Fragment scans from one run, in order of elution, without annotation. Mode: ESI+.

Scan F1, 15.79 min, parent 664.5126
{87.0439, 100}
{117.0886, 46}
{157.1207, 23}
{163.1248, 21}
{175.1221, 20}
{175.1336, 37}
{192.1848, 16}
{204.1303, 41}
{264.7200, 18}
{284.7039, 64}
{313.7334, 26}
{314.2893, 27}
{319.2149, 34}
{343.1245, 17}
{395.2498, 18}
{395.2560, 26}
{412.2873, 32}
{453.3100, 20}
{470.3297, 28}
{493.3444, 19}
{526.3489, 21}
{528.3600, 27}

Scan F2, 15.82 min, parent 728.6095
{95.0884, 5}
{119.0846, 5}
{147.1150, 9}
{259.2426, 13}
{272.2562, 23}
{276.2671, 100}
{276.2947, 13}
{277.2689, 36}
{294.2757, 16}
{338.2997, 5}
{368.3095, 7}
{530.4952, 14}
{531.5048, 5}
{548.5024, 62}
{549.5101, 11}
{549.5320, 9}
{710.5529, 62}
{710.6008, 12}
{710.6124, 12}
{710.6513, 9}
{711.5545, 35}
{712.5729, 6}

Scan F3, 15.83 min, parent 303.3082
{85.1008, 20}
{92.0577, 13}
{113.0589, 100}
{121.9645, 12}
{132.0023, 10}
{135.0021, 10}
{138.9561, 10}
{139.1312, 10}
{150.9463, 12}
{151.1100, 15}
{165.0865, 12}
{171.1340, 13}
{189.0105, 15}
{193.8395, 13}
{212.2339, 15}
{212.2584, 17}
{213.2408, 11}
{234.0403, 13}
{236.8826, 10}
{241.1401, 12}
{242.0919, 15}
{301.1202, 12}

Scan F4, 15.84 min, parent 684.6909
{149.0388, 35}
{167.0563, 46}
{225.0444, 68}
{229.1407, 48}
{239.0984, 48}
{264.2706, 40}
{282.2810, 92}
{285.0098, 34}
{300.0612, 65}
{300.2888, 36}
{337.2728, 90}
{355.0632, 40}
{359.0276, 99}
{360.0258, 39}
{418.9920, 49}
{429.0943, 100}
{430.0830, 56}
{430.0932, 36}
{431.0978, 34}
{491.3810, 44}
{532.4061, 52}
{666.6534, 52}

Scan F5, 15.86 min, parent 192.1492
{74.9418, 9}
{89.0384, 18}
{90.0477, 8}
{91.0484, 7}
{103.0499, 17}
{104.0486, 7}
{105.0689, 67}
{107.0505, 29}
{108.0542, 7}
{108.9036, 15}
{108.9136, 7}
{121.9628, 6}
{121.9730, 9}
{123.9574, 8}
{130.0677, 7}
{133.0639, 100}
{134.0673, 14}
{134.8616, 7}
{135.0433, 63}
{160.0490, 6}
{166.0122, 7}
{168.9541, 8}

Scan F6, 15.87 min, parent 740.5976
{81.0700, 3}
{89.0583, 6}
{117.0919, 3}
{133.0876, 6}
{147.1153, 3}
{241.1924, 2}
{309.1887, 4}
{309.2771, 100}
{309.3116, 3}
{309.3277, 4}
{310.2851, 18}
{310.3116, 5}
{311.2868, 6}
{335.2950, 3}
{343.1309, 3}
{358.2648, 3}
{516.9175, 3}
{599.4899, 4}
{599.5183, 3}
{723.5225, 8}
{724.5192, 3}
{740.6070, 7}

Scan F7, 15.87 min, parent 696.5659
{89.0615, 2}
{95.0843, 2}
{175.1333, 3}
{265.2497, 2}
{309.2800, 100}
{310.2797, 14}
{310.3045, 3}
{441.3562, 2}
{679.5032, 11}
{680.4980, 3}

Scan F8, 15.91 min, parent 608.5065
{149.0430, 3}
{167.0510, 2}
{239.0942, 9}
{285.0111, 9}
{286.0139, 2}
{299.0580, 12}
{309.2775, 100}
{309.3110, 10}
{309.3302, 3}
{310.2828, 30}
{311.2827, 2}
{355.0686, 19}
{355.0977, 3}
{357.0700, 3}
{419.0010, 5}
{591.4471, 21}
{592.4473, 6}
{592.4658, 5}
{593.4481, 3}

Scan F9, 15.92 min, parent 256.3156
{97.9690, 16}
{100.0880, 18}
{128.0625, 19}
{144.1716, 100}
{145.1740, 15}
{153.0696, 17}
{164.9469, 15}
{168.0758, 22}
{169.1016, 25}
{182.1560, 18}
{183.0849, 14}
{184.0410, 17}
{195.0797, 15}
{211.1292, 19}
{212.1982, 15}
{212.2316, 16}
{213.1157, 15}
{225.8233, 16}
{226.1593, 16}
{238.1613, 17}
{239.1498, 24}
{254.0696, 16}

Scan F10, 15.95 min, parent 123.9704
{81.0087, 12}
{81.9539, 18}
{89.0468, 22}
{93.0591, 18}
{95.0605, 43}
{96.0406, 20}
{105.9040, 8}
{106.0664, 28}
{107.0619, 23}
{107.0762, 23}
{121.0988, 26}
{122.0946, 100}

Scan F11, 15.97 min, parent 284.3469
{83.0844, 37}
{85.0268, 67}
{94.0735, 49}
{119.0823, 61}
{123.0778, 57}
{135.9660, 51}
{145.0837, 51}
{154.0655, 63}
{171.9761, 41}
{172.1669, 47}
{178.0718, 63}
{207.1047, 78}
{225.0901, 45}
{235.8953, 100}
{237.8779, 47}
{238.0597, 61}
{241.8943, 63}
{243.1506, 45}
{249.9093, 53}
{251.9099, 37}
{251.9439, 41}
{264.9716, 53}

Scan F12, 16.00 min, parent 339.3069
{87.0445, 70}
{89.0641, 72}
{109.1022, 90}
{121.1014, 100}
{135.0039, 65}
{138.1615, 67}
{143.0863, 65}
{148.0619, 67}
{153.1378, 65}
{162.0421, 88}
{171.1400, 67}
{199.0877, 67}
{207.0188, 70}
{219.0631, 78}
{237.1159, 70}
{238.8847, 72}
{275.1623, 67}
{282.1975, 70}
{295.0810, 72}
{309.0400, 72}
{321.2714, 75}
{337.2086, 70}

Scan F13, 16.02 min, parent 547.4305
{165.0184, 13}
{193.0126, 100}
{193.0396, 4}
{193.0581, 4}
{211.0176, 9}
{211.0257, 11}
{298.3490, 6}
{305.1375, 86}
{305.1738, 7}
{305.1978, 7}
{306.1404, 13}
{323.1474, 34}
{323.1839, 6}
{324.1495, 7}
{324.1641, 6}
{346.1545, 7}
{346.1594, 8}
{346.1711, 7}
{365.1896, 6}
{385.1805, 6}
{493.3240, 4}
{545.3024, 7}

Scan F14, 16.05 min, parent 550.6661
{193.0098, 65}
{193.0161, 61}
{193.0345, 26}
{194.0154, 73}
{211.0202, 18}
{212.0305, 23}
{233.1710, 13}
{298.3454, 100}
{299.3482, 18}
{305.1365, 91}
{306.1428, 75}
{306.1822, 15}
{307.1360, 31}
{323.1438, 43}
{323.1494, 51}
{323.1541, 31}
{324.1463, 15}
{324.1581, 19}
{339.2892, 18}
{385.1769, 19}
{395.2437, 17}
{548.6194, 16}

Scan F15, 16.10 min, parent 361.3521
{95.0828, 61}
{105.0337, 100}
{111.1149, 59}
{113.1281, 59}
{117.0911, 63}
{126.0918, 63}
{149.1069, 55}
{151.0968, 67}
{163.9888, 63}
{172.9371, 67}
{189.1179, 59}
{193.1517, 59}
{230.0667, 61}
{231.9023, 53}
{251.0408, 55}
{269.2951, 55}
{274.9821, 53}
{277.1772, 61}
{327.0649, 90}
{328.0761, 76}
{343.1395, 71}
{359.1636, 51}

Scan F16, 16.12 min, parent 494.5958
{133.0852, 12}
{158.9643, 8}
{167.1483, 9}
{221.1366, 10}
{242.2862, 11}
{270.3125, 100}
{271.3060, 9}
{271.3236, 9}
{283.1720, 30}
{283.1936, 9}
{298.3457, 14}
{298.3640, 8}
{321.8166, 10}
{323.1729, 9}
{355.0789, 10}
{363.1959, 8}
{397.7925, 12}
{399.7929, 13}
{443.0508, 8}
{452.3630, 9}
{477.8227, 16}
{492.3685, 13}

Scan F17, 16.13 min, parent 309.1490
{70.0046, 9}
{95.0754, 24}
{102.1074, 17}
{104.0673, 27}
{123.0659, 19}
{140.0700, 30}
{144.0934, 24}
{149.0215, 100}
{149.0415, 36}
{151.1514, 12}
{181.0503, 22}
{193.1155, 29}
{194.0655, 21}
{194.8147, 9}
{209.1874, 9}
{253.1189, 16}
{260.1298, 16}
{263.0415, 16}
{265.9643, 28}
{270.2807, 26}
{307.0678, 12}
{307.2422, 25}

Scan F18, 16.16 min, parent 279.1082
{89.0598, 7}
{95.0067, 7}
{113.0142, 6}
{121.0254, 13}
{128.0634, 10}
{133.0170, 14}
{136.9801, 6}
{141.0680, 9}
{149.0233, 100}
{150.0314, 16}
{154.0769, 16}
{170.0295, 11}
{171.0299, 7}
{183.0305, 20}
{201.0444, 41}
{219.0572, 49}
{219.0723, 13}
{219.1005, 12}
{220.0582, 19}
{227.1227, 13}
{259.1555, 6}
{277.1936, 15}

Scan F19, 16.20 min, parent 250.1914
{90.9740, 13}
{104.0454, 15}
{118.0439, 14}
{133.0314, 12}
{133.9689, 14}
{139.0825, 12}
{149.1200, 12}
{165.1416, 13}
{169.0576, 10}
{169.9665, 12}
{171.1160, 13}
{188.0941, 14}
{190.0685, 16}
{191.0342, 10}
{192.2061, 9}
{196.9649, 44}
{196.9766, 10}
{204.9010, 11}
{207.1003, 10}
{230.2478, 8}
{241.9873, 100}
{248.2351, 14}

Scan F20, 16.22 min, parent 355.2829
{103.0724, 97}
{105.0315, 48}
{131.9126, 45}
{145.1261, 50}
{175.1302, 45}
{177.1089, 44}
{187.1442, 44}
{189.0169, 53}
{195.1204, 45}
{199.1482, 53}
{211.0580, 42}
{244.1614, 44}
{253.9061, 47}
{283.1730, 50}
{288.1692, 42}
{309.3307, 44}
{319.0828, 42}
{339.3271, 66}
{353.1603, 45}
{353.2826, 45}
{353.2973, 70}
{355.2783, 100}

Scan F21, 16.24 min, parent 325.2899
{90.9776, 54}
{94.0646, 23}
{120.1489, 21}
{124.0477, 31}
{131.0841, 23}
{139.0500, 26}
{140.0627, 33}
{175.1505, 29}
{194.0975, 29}
{196.9422, 25}
{219.0518, 21}
{232.0236, 33}
{239.0409, 26}
{249.1477, 25}
{266.2890, 21}
{267.1365, 25}
{279.0945, 25}
{280.0031, 22}
{280.1978, 22}
{287.1229, 33}
{292.2112, 22}
{323.3131, 100}

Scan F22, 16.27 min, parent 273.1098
{95.0858, 30}
{97.0650, 32}
{117.0713, 43}
{118.9705, 41}
{130.0206, 32}
{133.0844, 33}
{166.1582, 37}
{167.0830, 39}
{179.1254, 41}
{181.1204, 41}
{206.0464, 47}
{209.8876, 38}
{216.1748, 33}
{230.1712, 41}
{233.0928, 37}
{238.1849, 33}
{242.1896, 39}
{250.9244, 41}
{255.0930, 37}
{255.9176, 32}
{259.1456, 42}
{271.2849, 100}

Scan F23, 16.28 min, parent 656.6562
{135.1203, 8}
{252.2665, 13}
{264.2691, 77}
{265.2495, 35}
{265.2671, 15}
{270.2729, 14}
{282.2784, 100}
{283.2852, 22}
{293.2851, 9}
{300.2879, 54}
{310.3091, 17}
{313.2754, 10}
{356.4075, 8}
{588.4728, 8}
{588.4924, 13}
{620.5961, 28}
{638.5633, 13}
{638.6086, 83}
{638.6433, 10}
{639.6102, 38}
{639.6373, 11}
{656.6533, 21}

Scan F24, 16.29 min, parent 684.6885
{93.0685, 19}
{225.0445, 38}
{239.0954, 70}
{264.2674, 25}
{265.2612, 45}
{282.2787, 93}
{285.0126, 29}
{292.2949, 24}
{293.2870, 22}
{299.0615, 54}
{300.2872, 16}
{300.3001, 18}
{310.3148, 17}
{355.0669, 33}
{355.0864, 17}
{359.0301, 85}
{361.0249, 17}
{418.9844, 20}
{429.0898, 100}
{430.0798, 21}
{666.6393, 27}
{667.6360, 22}

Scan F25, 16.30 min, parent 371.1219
{144.0621, 18}
{155.1143, 18}
{165.0531, 16}
{175.1505, 17}
{198.1479, 29}
{209.0059, 22}
{219.0042, 18}
{227.1342, 16}
{235.1329, 15}
{255.0567, 34}
{276.9529, 17}
{301.1430, 29}
{330.8882, 16}
{339.2920, 18}
{355.2318, 17}
{356.0661, 21}
{357.0692, 16}
{368.4268, 100}
{369.2070, 23}
{369.3003, 23}
{369.3068, 34}
{369.4248, 76}

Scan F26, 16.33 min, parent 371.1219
{121.0617, 14}
{129.0536, 15}
{145.9664, 12}
{163.1098, 13}
{167.1028, 16}
{173.0921, 14}
{212.0176, 17}
{227.1324, 51}
{227.1826, 12}
{228.1273, 15}
{238.0621, 15}
{245.1623, 16}
{279.9493, 12}
{285.0099, 21}
{329.1708, 29}
{342.1375, 13}
{355.0693, 28}
{368.4247, 100}
{369.1953, 16}
{369.2973, 37}
{369.4333, 21}
{371.1274, 12}

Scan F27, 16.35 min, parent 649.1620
{151.1646, 22}
{219.9000, 22}
{233.1741, 29}
{261.2099, 34}
{271.1926, 22}
{273.1903, 27}
{282.2130, 23}
{310.9833, 23}
{335.2577, 44}
{336.1524, 23}
{337.2508, 22}
{337.2761, 22}
{377.1560, 22}
{379.3592, 24}
{447.3240, 23}
{525.3886, 24}
{535.3621, 24}
{615.5078, 100}
{616.5014, 29}
{629.2351, 31}
{647.4992, 36}
{649.1657, 28}

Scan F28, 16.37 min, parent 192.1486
{77.0408, 9}
{91.0514, 21}
{95.0500, 11}
{105.0706, 69}
{105.0789, 22}
{107.0457, 11}
{108.0797, 9}
{110.0942, 9}
{115.0691, 20}
{116.9802, 11}
{122.0372, 12}
{123.9641, 21}
{131.0841, 9}
{133.0632, 100}
{134.0643, 16}
{135.0437, 44}
{142.0882, 12}
{157.0958, 10}
{161.0557, 11}
{162.0461, 9}
{176.1202, 10}
{190.1605, 16}

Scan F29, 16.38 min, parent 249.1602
{97.0755, 29}
{105.0864, 27}
{106.9099, 16}
{108.0924, 23}
{114.9657, 28}
{120.0147, 19}
{123.1152, 25}
{136.0607, 24}
{139.1096, 25}
{158.9663, 16}
{160.1148, 28}
{162.1259, 27}
{162.9945, 17}
{182.0073, 21}
{182.0776, 22}
{184.8935, 28}
{196.9601, 29}
{206.9836, 22}
{233.9256, 12}
{241.9865, 100}
{242.0181, 19}
{247.2135, 23}

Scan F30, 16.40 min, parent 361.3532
{101.0675, 46}
{105.0345, 81}
{111.0811, 49}
{132.9838, 49}
{153.0052, 46}
{163.1470, 49}
{206.1255, 54}
{209.8898, 51}
{211.1626, 54}
{228.9419, 54}
{250.1878, 47}
{251.0437, 100}
{251.0651, 49}
{283.1138, 51}
{301.1453, 80}
{302.0763, 73}
{303.1532, 51}
{319.0910, 51}
{319.2293, 80}
{327.0499, 90}
{359.1375, 81}
{359.2275, 47}

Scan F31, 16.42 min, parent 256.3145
{88.0701, 41}
{89.0598, 34}
{98.9244, 32}
{121.0634, 25}
{131.0718, 31}
{133.0844, 23}
{140.0664, 25}
{144.1777, 100}
{172.1247, 23}
{173.1203, 35}
{181.0235, 31}
{184.0971, 23}
{193.1028, 24}
{193.1772, 29}
{197.0948, 25}
{224.0624, 31}
{225.1085, 31}
{226.1732, 33}
{239.1451, 42}
{240.2068, 26}
{250.9026, 27}
{254.2722, 29}

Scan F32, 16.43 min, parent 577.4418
{87.0424, 100}
{117.0911, 36}
{157.1223, 50}
{175.1322, 54}
{203.1214, 40}
{203.1312, 49}
{215.1618, 53}
{227.1619, 23}
{233.1726, 44}
{233.1878, 31}
{235.1564, 34}
{273.2054, 31}
{284.7135, 33}
{285.2014, 24}
{313.7209, 64}
{322.7328, 25}
{337.2102, 34}
{342.7493, 25}
{377.2490, 49}
{395.2381, 30}
{395.2674, 25}
{511.3328, 34}

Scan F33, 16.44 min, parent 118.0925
{86.0235, 70}
{86.0931, 100}
{118.0938, 78}

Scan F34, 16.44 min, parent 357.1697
{87.0816, 38}
{103.0376, 37}
{103.0730, 54}
{133.0862, 43}
{161.0887, 36}
{168.0580, 35}
{177.0886, 36}
{189.0527, 43}
{194.1231, 39}
{198.0954, 35}
{230.1364, 35}
{233.1372, 35}
{239.1451, 35}
{263.2700, 35}
{289.1107, 39}
{297.0539, 39}
{305.2197, 42}
{311.0508, 37}
{327.0512, 100}
{341.0635, 55}
{341.0877, 36}
{355.2924, 50}

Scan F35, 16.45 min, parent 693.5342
{87.0443, 100}
{99.0782, 34}
{108.0876, 29}
{117.0918, 35}
{175.1349, 84}
{203.1253, 86}
{233.1706, 50}
{262.2079, 32}
{284.7094, 59}
{285.2079, 44}
{290.7250, 80}
{311.2993, 38}
{313.7321, 44}
{314.2281, 47}
{322.7273, 34}
{342.7352, 29}
{357.1339, 62}
{357.1434, 63}
{470.3388, 38}
{475.2873, 40}
{512.9020, 29}
{551.3642, 42}

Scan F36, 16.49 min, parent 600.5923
{116.1093, 9}
{135.1124, 10}
{243.9534, 9}
{252.2708, 13}
{264.2659, 63}
{268.1658, 10}
{270.2806, 14}
{282.2799, 54}
{283.2780, 15}
{300.2926, 38}
{310.3070, 23}
{311.3167, 13}
{318.2943, 13}
{329.3276, 10}
{357.1605, 14}
{370.2432, 9}
{522.1025, 9}
{564.5325, 10}
{582.5439, 100}
{583.5421, 31}
{594.4257, 11}
{598.4390, 22}

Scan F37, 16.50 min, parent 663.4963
{95.0515, 19}
{123.9420, 19}
{135.0964, 20}
{156.0537, 19}
{175.1291, 42}
{203.1233, 22}
{211.0780, 19}
{212.1269, 20}
{250.1805, 23}
{291.2333, 19}
{351.2562, 33}
{383.1417, 26}
{389.1385, 19}
{439.2013, 80}
{440.2023, 30}
{476.3330, 19}
{495.2696, 100}
{496.2729, 27}
{607.3835, 54}
{608.3937, 40}
{661.7284, 28}
{663.4932, 27}

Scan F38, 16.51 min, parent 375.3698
{129.0206, 48}
{156.0384, 45}
{185.0782, 100}
{191.1760, 52}
{214.1449, 50}
{216.1006, 45}
{227.0096, 56}
{238.0456, 45}
{242.2492, 50}
{242.9979, 50}
{251.1815, 52}
{253.2285, 50}
{258.1338, 50}
{269.1368, 45}
{277.2129, 45}
{278.0852, 48}
{279.0957, 69}
{281.1057, 47}
{327.0566, 47}
{341.0369, 53}
{341.0651, 50}
{373.1059, 47}

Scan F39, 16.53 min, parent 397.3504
{98.1115, 17}
{119.0941, 18}
{121.0264, 18}
{133.0844, 20}
{153.0980, 15}
{157.0843, 17}
{174.0885, 18}
{203.1844, 17}
{229.0045, 17}
{243.9438, 18}
{244.0658, 15}
{244.0825, 18}
{263.2426, 17}
{283.1833, 19}
{319.2934, 15}
{329.2390, 33}
{346.0391, 16}
{357.1484, 100}
{357.9433, 18}
{358.1519, 17}
{364.2440, 23}
{395.2351, 20}

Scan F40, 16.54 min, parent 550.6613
{89.0569, 10}
{111.0472, 10}
{158.9605, 10}
{185.0767, 10}
{193.0304, 10}
{194.0100, 10}
{267.1165, 12}
{296.3302, 17}
{298.3495, 100}
{299.3542, 14}
{305.1442, 15}
{306.1487, 16}
{323.1510, 11}
{324.1503, 12}
{345.0346, 10}
{349.2644, 10}
{382.2419, 10}
{384.0758, 15}
{385.1181, 13}
{404.1070, 12}
{473.3625, 15}
{548.4188, 25}

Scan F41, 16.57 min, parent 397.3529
{109.0990, 28}
{121.0280, 28}
{131.0876, 23}
{133.0887, 45}
{133.1074, 25}
{173.0901, 28}
{179.0476, 23}
{191.0554, 24}
{199.0791, 23}
{229.0439, 24}
{251.8419, 29}
{260.0262, 28}
{297.2360, 25}
{303.1782, 66}
{307.9806, 28}
{311.1885, 28}
{332.8599, 27}
{344.2104, 31}
{349.2272, 25}
{357.1505, 100}
{375.1626, 41}
{382.1133, 25}

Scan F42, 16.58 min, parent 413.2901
{101.0613, 7}
{107.0889, 7}
{171.0046, 9}
{175.0282, 9}
{179.0496, 7}
{189.0135, 14}
{189.0242, 13}
{190.0474, 8}
{231.0499, 7}
{261.1085, 7}
{276.0315, 7}
{301.1471, 100}
{301.1723, 10}
{302.1436, 33}
{302.1732, 7}
{351.2957, 8}
{354.3615, 9}
{357.1586, 12}
{377.2215, 7}
{399.1004, 11}
{411.3163, 28}
{411.3327, 39}

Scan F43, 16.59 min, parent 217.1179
{96.0826, 86}
{123.1084, 86}
{132.0797, 68}
{134.9879, 65}
{139.1638, 38}
{139.8599, 35}
{140.1425, 97}
{145.0376, 27}
{149.9886, 51}
{150.0074, 73}
{154.0656, 100}
{160.1129, 62}
{162.9925, 51}
{165.9945, 86}
{176.1446, 49}
{182.8985, 43}
{193.8523, 54}
{200.0717, 84}
{200.1432, 57}
{203.1648, 70}
{215.1228, 78}

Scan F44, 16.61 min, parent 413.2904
{78.0464, 4}
{89.0526, 4}
{135.0046, 6}
{137.1360, 4}
{140.9137, 4}
{152.0316, 4}
{157.0977, 4}
{171.0040, 16}
{191.1071, 7}
{273.2535, 4}
{301.1382, 100}
{301.1640, 17}
{301.1887, 7}
{301.2012, 7}
{302.1380, 7}
{302.1494, 10}
{303.1452, 4}
{357.1473, 5}
{373.1123, 10}
{411.1848, 4}
{411.3244, 7}
{411.3398, 8}

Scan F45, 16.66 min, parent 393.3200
{85.1009, 6}
{113.1306, 4}
{117.0907, 7}
{121.0275, 4}
{127.1481, 3}
{141.1617, 2}
{149.0236, 100}
{150.0254, 12}
{167.0351, 20}
{183.2105, 10}
{193.1430, 3}
{195.1211, 4}
{241.2528, 5}
{299.2954, 4}
{375.3453, 3}

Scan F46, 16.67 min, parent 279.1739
{95.0044, 16}
{107.9699, 8}
{128.0539, 10}
{131.0876, 6}
{149.0232, 100}
{149.0434, 6}
{150.0270, 8}
{152.0599, 5}
{154.0732, 6}
{155.0876, 5}
{171.0379, 5}
{173.0500, 19}
{183.0362, 9}
{201.0473, 28}
{219.0559, 49}
{219.0822, 16}
{223.0987, 6}
{227.1203, 6}
{251.2446, 5}
{259.1555, 6}
{261.2173, 6}
{277.1950, 6}

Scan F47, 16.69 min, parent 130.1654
{88.1118, 14}
{121.9628, 100}
{130.1620, 12}

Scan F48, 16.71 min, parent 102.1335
{71.2151, 88}
{88.6543, 88}
{92.3796, 100}

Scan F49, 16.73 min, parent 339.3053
{81.0680, 49}
{134.0965, 38}
{135.0057, 55}
{145.1003, 100}
{149.0247, 53}
{151.1138, 55}
{160.0896, 55}
{162.9007, 38}
{171.0119, 51}
{181.1595, 40}
{201.0690, 42}
{205.1684, 44}
{206.0508, 51}
{232.9781, 87}
{249.1332, 40}
{254.2404, 58}
{256.2581, 45}
{257.2663, 38}
{305.2384, 44}
{321.3208, 45}
{334.1207, 56}
{337.0990, 40}

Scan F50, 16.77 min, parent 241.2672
{76.0537, 19}
{93.0533, 100}
{117.0547, 54}
{121.0482, 62}
{130.1743, 54}
{135.0110, 42}
{137.0965, 40}
{146.0941, 44}
{147.0077, 42}
{147.0819, 50}
{154.0750, 46}
{170.9518, 21}
{174.0158, 40}
{180.0260, 48}
{189.0990, 21}
{198.0760, 52}
{199.0726, 29}
{212.1113, 48}
{218.1600, 19}
{218.9952, 48}
{223.1513, 33}
{228.1828, 27}

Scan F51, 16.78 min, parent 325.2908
{90.9827, 47}
{91.0528, 42}
{101.0582, 51}
{135.0412, 58}
{142.9370, 100}
{152.0618, 53}
{158.9644, 49}
{158.9740, 46}
{166.8970, 61}
{167.0335, 53}
{189.0506, 51}
{194.9836, 47}
{213.9814, 49}
{219.0473, 100}
{219.0573, 65}
{256.9595, 47}
{263.0613, 47}
{267.0314, 61}
{279.1098, 46}
{291.1575, 60}
{306.1378, 47}
{307.1537, 47}

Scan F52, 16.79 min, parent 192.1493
{79.0504, 3}
{89.0396, 12}
{90.0475, 3}
{95.0470, 3}
{103.0556, 12}
{104.0564, 3}
{104.0939, 3}
{105.0347, 4}
{105.0702, 100}
{106.0727, 4}
{107.0486, 29}
{108.9034, 2}
{118.0413, 6}
{122.0327, 4}
{132.9626, 2}
{133.0643, 97}
{133.0915, 3}
{134.0680, 8}
{135.0445, 75}
{135.0723, 4}
{149.9249, 3}
{167.9419, 3}

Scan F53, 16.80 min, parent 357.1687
{101.0736, 7}
{121.0617, 8}
{135.0039, 8}
{142.9417, 7}
{158.9616, 14}
{200.8541, 14}
{208.0928, 8}
{213.0152, 9}
{222.8610, 7}
{232.9315, 7}
{253.0434, 8}
{268.3087, 7}
{282.0458, 7}
{288.1458, 8}
{296.2971, 8}
{311.1859, 7}
{325.1436, 9}
{339.2682, 11}
{355.1524, 100}
{355.1856, 13}
{355.2777, 16}
{355.3010, 7}

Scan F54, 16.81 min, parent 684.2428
{167.0526, 55}
{225.0419, 44}
{226.0396, 19}
{239.0926, 45}
{240.0940, 18}
{282.2769, 20}
{285.0111, 22}
{299.0600, 49}
{300.2859, 21}
{355.0542, 29}
{355.0705, 28}
{357.0633, 17}
{357.1479, 21}
{359.0299, 100}
{360.0233, 32}
{429.0658, 20}
{429.0867, 97}
{430.0890, 23}
{439.2079, 18}
{664.4540, 18}
{666.6356, 19}
{684.2363, 23}

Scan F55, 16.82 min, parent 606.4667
{87.0434, 100}
{148.9635, 27}
{149.0415, 29}
{157.0242, 34}
{203.1255, 28}
{239.0907, 27}
{279.1761, 43}
{284.7072, 85}
{313.7171, 33}
{313.7286, 48}
{319.2123, 58}
{355.0666, 81}
{355.1080, 26}
{355.1563, 67}
{357.1318, 30}
{357.1487, 49}
{371.7692, 37}
{372.7766, 25}
{395.2627, 63}
{442.1233, 25}
{493.3305, 38}
{606.4639, 24}

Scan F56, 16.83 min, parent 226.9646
{90.9759, 100}
{91.0543, 14}
{91.8932, 5}
{92.0665, 14}
{94.1314, 8}
{95.0848, 29}
{109.1230, 23}
{114.9558, 15}
{121.0550, 10}
{123.1134, 14}
{133.9583, 15}
{143.9666, 13}
{153.1359, 13}
{154.0693, 19}
{156.9711, 14}
{158.9669, 20}
{169.1194, 10}
{183.1222, 10}
{212.0533, 12}
{212.0667, 6}
{212.1068, 13}
{225.1131, 16}

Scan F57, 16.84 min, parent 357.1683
{91.0514, 3}
{103.0749, 5}
{104.0798, 3}
{139.0464, 3}
{142.9383, 14}
{147.1506, 3}
{148.0005, 3}
{162.0460, 4}
{178.0862, 3}
{186.9055, 3}
{289.0534, 4}
{342.1544, 3}
{355.0801, 6}
{355.1527, 100}
{355.1804, 20}
{355.2120, 9}
{355.2606, 4}
{355.2895, 3}
{357.1718, 43}

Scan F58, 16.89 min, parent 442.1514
{99.0086, 6}
{106.9527, 3}
{144.0915, 4}
{179.0537, 4}
{191.9727, 4}
{206.8690, 7}
{209.0169, 3}
{271.1522, 4}
{355.2043, 5}
{357.1465, 100}
{357.1896, 5}
{358.1502, 23}
{358.1949, 6}
{359.1451, 5}
{373.1199, 83}
{374.1245, 21}
{375.1016, 4}
{375.1221, 13}
{375.1578, 13}
{375.1911, 4}
{398.1645, 10}
{423.3550, 3}

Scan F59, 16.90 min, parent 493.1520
{123.9574, 6}
{135.0999, 6}
{156.0442, 6}
{158.9586, 9}
{230.0586, 9}
{270.3122, 9}
{283.2683, 8}
{344.0088, 7}
{355.1482, 10}
{357.1463, 100}
{357.1714, 15}
{358.1518, 28}
{359.1526, 10}
{374.1208, 6}
{390.1012, 6}
{398.1710, 12}
{398.1759, 16}
{399.0821, 6}
{425.1359, 16}
{435.0888, 17}
{475.1494, 10}
{477.8285, 10}

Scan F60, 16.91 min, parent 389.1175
{101.0628, 7}
{149.0226, 100}
{149.0620, 6}
{151.1495, 7}
{164.0712, 6}
{167.0375, 16}
{178.1413, 6}
{179.0455, 8}
{201.0060, 7}
{247.0667, 7}
{253.2163, 15}
{263.0663, 9}
{297.0460, 7}
{297.2808, 6}
{299.2849, 7}
{335.1288, 7}
{374.0942, 6}
{387.0996, 15}
{387.1131, 15}
{387.1187, 16}
{387.1684, 8}
{387.2173, 6}

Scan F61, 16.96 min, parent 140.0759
{85.0762, 18}
{96.9730, 17}
{96.9911, 22}
{97.0077, 17}
{100.0535, 62}
{102.9565, 72}
{102.9661, 14}
{106.0175, 30}
{115.9627, 44}
{116.9123, 20}
{116.9718, 100}
{117.9458, 20}
{118.9404, 14}
{118.9788, 26}
{120.9826, 19}
{121.0361, 39}
{121.1274, 12}
{125.9612, 12}
{127.9344, 14}
{130.9789, 19}
{132.9714, 17}
{133.9739, 51}

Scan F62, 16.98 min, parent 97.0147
{87.0059, 55}
{88.0033, 100}
{93.8598, 68}
{94.0141, 52}
{94.9441, 37}

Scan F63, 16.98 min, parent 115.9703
{73.9287, 44}
{74.9408, 33}
{75.9251, 47}
{75.9443, 20}
{76.9310, 49}
{92.9486, 77}
{93.0016, 18}
{93.9542, 34}
{94.9460, 25}
{95.0142, 19}
{96.0346, 24}
{100.0052, 89}
{100.1262, 18}
{102.9491, 20}
{104.9402, 35}
{105.0381, 100}
{107.0303, 25}
{107.9404, 30}
{109.0119, 37}
{110.9836, 30}
{111.9718, 20}
{112.9645, 47}
